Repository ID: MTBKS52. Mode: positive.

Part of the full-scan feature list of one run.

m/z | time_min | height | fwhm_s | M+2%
111.520 | 11.52 | 2.4e1 | 8 | -
461.273 | 11.52 | 2.1e1 | 6 | -
535.199 | 11.52 | 1.8e1 | 3 | -
1010.472 | 11.52 | 1.7e1 | 6 | -
998.584 | 11.52 | 1.6e1 | 5 | -
829.327 | 11.52 | 1.5e1 | 4 | -
380.322 | 11.52 | 1.4e1 | 4 | -
792.448 | 11.52 | 1.4e1 | 4 | -
984.540 | 11.53 | 5.3e1 | 3 | -
558.168 | 11.53 | 3.8e1 | 6 | -
293.211 | 11.53 | 3.4e1 | 4 | -
229.049 | 11.53 | 3.3e1 | 5 | -
467.112 | 11.53 | 2.0e1 | 5 | -
1065.386 | 11.53 | 1.8e1 | 3 | -
526.269 | 11.53 | 1.6e1 | 4 | -
247.058 | 11.53 | 1.2e1 | 6 | -
505.245 | 11.53 | 7.0e1 | 5 | -
1011.504 | 11.53 | 3.0e1 | 3 | -
490.266 | 11.53 | 1.8e1 | 4 | -
1025.568 | 11.54 | 1.8e1 | 5 | -
289.633 | 11.54 | 1.3e1 | 6 | -
471.235 | 11.55 | 3.8e1 | 4 | -
580.279 | 11.55 | 3.7e1 | 4 | -
529.245 | 11.55 | 3.2e1 | 3 | -
1026.591 | 11.55 | 2.5e1 | 4 | -
541.745 | 11.55 | 1.8e1 | 6 | -
240.095 | 11.55 | 1.7e1 | 6 | -
1080.492 | 11.55 | 1.6e1 | 5 | -
112.513 | 11.55 | 1.2e1 | 8 | -
412.206 | 11.56 | 5.1e1 | 6 | -
540.741 | 11.56 | 2.1e1 | 6 | -
530.239 | 11.56 | 1.3e1 | 3 | -
561.371 | 11.57 | 4.6e1 | 2 | -
287.626 | 11.57 | 3.6e1 | 3 | -
619.241 | 11.57 | 2.8e1 | 4 | -
566.334 | 11.57 | 1.5e1 | 3 | -
111.983 | 11.57 | 1.5e1 | 4 | -
502.314 | 11.57 | 1.3e1 | 2 | -
553.276 | 11.58 | 3.6e1 | 4 | -
1075.462 | 11.58 | 1.7e1 | 5 | -
